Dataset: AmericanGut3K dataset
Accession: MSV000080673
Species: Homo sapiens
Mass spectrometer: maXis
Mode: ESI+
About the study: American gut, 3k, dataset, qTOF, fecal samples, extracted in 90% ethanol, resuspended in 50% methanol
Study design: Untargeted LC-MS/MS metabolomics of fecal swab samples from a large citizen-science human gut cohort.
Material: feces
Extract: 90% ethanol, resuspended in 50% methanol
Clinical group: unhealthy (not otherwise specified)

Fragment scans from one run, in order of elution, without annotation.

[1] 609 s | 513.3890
513.390=1.00  147.038=0.24  511.404=0.22  510.383=0.11  175.074=0.10  92.079=0.07  367.112=0.07  502.267=0.07  469.321=0.07  244.843=0.06  465.364=0.06  133.077=0.06  161.053=0.06  252.045=0.06

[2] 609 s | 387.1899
385.254=1.00  385.299=0.69  91.095=0.31  338.708=0.23  175.027=0.20  193.039=0.19  107.082=0.17  326.219=0.17  341.201=0.17  283.144=0.14

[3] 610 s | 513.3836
513.389=1.00  161.058=0.28  147.036=0.26  510.404=0.22  282.281=0.18  327.204=0.15  304.972=0.14  346.153=0.14  82.935=0.13  377.220=0.12  239.089=0.11  386.258=0.11  511.380=0.11  149.043=0.10

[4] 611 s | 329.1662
327.248=1.00  120.056=0.98  90.972=0.93  106.082=0.85  207.117=0.83  284.817=0.83  80.949=0.76  311.154=0.71  123.041=0.61  327.310=0.59  116.974=0.54  311.200=0.46  283.155=0.39

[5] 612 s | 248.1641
124.085=1.00  125.086=0.21  148.083=0.09  206.137=0.06  189.112=0.05  134.999=0.05  205.113=0.04  165.115=0.03  189.065=0.03  248.162=0.03

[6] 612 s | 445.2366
445.241=1.00  399.233=0.28  443.339=0.21  443.301=0.18  400.235=0.08  401.245=0.08  190.015=0.08  140.977=0.07  132.029=0.07  185.045=0.07  311.014=0.07  133.980=0.06  255.228=0.06  87.043=0.06

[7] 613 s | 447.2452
445.238=1.00  447.250=0.13  400.235=0.13  255.240=0.09  399.229=0.09  341.190=0.09  278.905=0.06  364.945=0.06  167.992=0.05  285.133=0.04  118.085=0.04  175.031=0.04

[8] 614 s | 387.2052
385.256=1.00  385.295=0.56  341.194=0.42  334.146=0.19  82.943=0.17  384.009=0.12  385.175=0.12  255.081=0.12  295.192=0.12  383.784=0.11  385.141=0.10  167.031=0.10  216.921=0.09  363.197=0.08

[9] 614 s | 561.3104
559.380=1.00  559.520=0.33  281.302=0.08  374.946=0.06  558.322=0.05  457.277=0.05  133.087=0.05  327.083=0.05  558.964=0.05  124.031=0.05  400.252=0.05  558.910=0.04  559.012=0.04  390.974=0.04

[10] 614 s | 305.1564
305.156=1.00  113.058=0.13  303.107=0.11  226.071=0.06  246.221=0.06  219.095=0.05  170.984=0.04

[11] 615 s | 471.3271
471.333=1.00  469.320=0.12  85.098=0.08  469.273=0.08  336.287=0.07  383.208=0.07  291.155=0.06  335.030=0.06  468.454=0.05  469.406=0.05  173.117=0.05  336.973=0.05  380.426=0.05  404.988=0.05

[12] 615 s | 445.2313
445.237=1.00  443.295=0.27  443.337=0.17  174.020=0.08  90.976=0.07  163.996=0.07  296.050=0.06  227.959=0.06  399.241=0.05  353.032=0.05  430.260=0.05  404.976=0.05  341.188=0.04  443.223=0.04

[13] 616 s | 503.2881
457.276=1.00  501.375=0.47  411.273=0.42  132.975=0.34  162.996=0.30  501.308=0.28  500.359=0.26  184.890=0.25  457.221=0.25  364.970=0.23  478.324=0.20

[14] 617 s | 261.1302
261.130=1.00  220.171=0.08  259.289=0.04

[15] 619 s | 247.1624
124.084=1.00  247.162=0.20  125.088=0.10  165.110=0.07  148.085=0.07  189.108=0.06  206.134=0.04

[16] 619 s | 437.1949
98.983=1.00  437.193=0.20  116.990=0.17  296.187=0.11  267.173=0.10  351.245=0.06  87.038=0.06  233.170=0.05  397.012=0.04  175.027=0.04  435.212=0.04

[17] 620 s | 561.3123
559.381=1.00  559.518=0.34  515.311=0.14  310.310=0.08  171.143=0.05  240.257=0.05  160.960=0.05  203.144=0.04  140.043=0.04  558.357=0.04  520.245=0.03  559.593=0.03  279.992=0.03  441.256=0.03

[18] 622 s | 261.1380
161.093=1.00  259.281=0.87  90.977=0.61  133.974=0.58

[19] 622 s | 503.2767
503.278=1.00  501.326=0.12  113.057=0.06  459.290=0.06  501.389=0.05  428.266=0.04  438.177=0.04  389.926=0.04  487.290=0.04  331.157=0.04  218.988=0.04  501.210=0.03  88.046=0.03  437.246=0.03

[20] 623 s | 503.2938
457.271=1.00  501.329=0.83  421.957=0.72  355.250=0.67  501.244=0.62  399.238=0.57  334.973=0.43  337.031=0.42  500.373=0.40  501.505=0.40  438.190=0.37  466.995=0.35  215.085=0.30  501.100=0.27

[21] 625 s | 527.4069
527.403=1.00  525.290=0.41  524.594=0.19  161.053=0.16  525.236=0.14  509.409=0.13  525.414=0.10  525.454=0.09  353.806=0.08  524.327=0.08  175.065=0.08  411.304=0.08  147.029=0.07  525.607=0.07

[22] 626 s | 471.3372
416.746=1.00  468.255=0.91  469.372=0.82  216.921=0.71  423.322=0.71  162.994=0.68  244.165=0.68  300.977=0.68  354.165=0.68  427.260=0.65  283.164=0.59  469.307=0.53

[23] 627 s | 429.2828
427.301=1.00  429.279=0.45  427.121=0.08  226.955=0.08  427.240=0.06  336.337=0.06  191.903=0.06  400.952=0.05  360.053=0.05  415.229=0.05  216.092=0.04  296.188=0.04  360.993=0.04  184.975=0.03

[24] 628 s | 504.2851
504.284=1.00  399.237=0.30  457.278=0.28  438.832=0.25  458.263=0.23  259.241=0.23  436.980=0.18  288.087=0.16  433.014=0.15  379.001=0.15  353.227=0.14  269.000=0.13  500.836=0.13  462.994=0.13

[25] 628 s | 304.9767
303.103=1.00  303.136=0.56  303.304=0.38  157.080=0.37  173.139=0.26  302.300=0.19

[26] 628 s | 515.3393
513.373=1.00  118.051=0.94  513.336=0.87  469.303=0.66  509.031=0.64  513.474=0.62  284.261=0.60  512.368=0.60  513.255=0.57  309.736=0.51  380.162=0.51  469.172=0.51  140.954=0.49  512.452=0.49

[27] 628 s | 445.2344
445.239=1.00  443.307=0.20  220.143=0.06  443.264=0.05  399.236=0.05  298.696=0.05  83.008=0.05  443.239=0.04  438.996=0.04  443.020=0.03  399.191=0.03  377.022=0.03  209.013=0.03  400.245=0.02

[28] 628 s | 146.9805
123.962=1.00  146.979=0.69  133.955=0.15

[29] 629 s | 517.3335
515.353=1.00  517.337=0.26  422.830=0.08  496.293=0.07  272.887=0.07  514.348=0.07  479.317=0.06  412.269=0.06  358.307=0.06  89.058=0.06  216.919=0.05  226.945=0.05  125.964=0.05  460.280=0.05

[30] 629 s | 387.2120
385.256=1.00  341.193=0.24  187.136=0.16  385.706=0.15  371.233=0.14  368.385=0.10  319.186=0.09  342.198=0.09  194.178=0.09  319.006=0.09  329.142=0.09

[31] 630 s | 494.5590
494.566=1.00  324.835=0.06  416.460=0.06  328.002=0.05  359.094=0.05  271.147=0.05  98.982=0.05  426.955=0.04  87.041=0.04  489.802=0.04  158.966=0.04  490.801=0.04  233.230=0.04  435.234=0.04

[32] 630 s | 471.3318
471.329=1.00  423.326=0.10  235.121=0.06  273.117=0.05  348.214=0.05  232.957=0.05  369.137=0.05  162.999=0.04  408.334=0.04  428.993=0.04  335.192=0.04  469.287=0.04  451.510=0.04  468.545=0.03

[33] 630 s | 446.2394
446.242=1.00  399.236=0.46  443.328=0.33  443.287=0.33  404.971=0.28  371.220=0.17  442.947=0.16  175.033=0.16  403.001=0.15  216.915=0.14  444.021=0.14  444.272=0.14  195.175=0.13  444.312=0.13
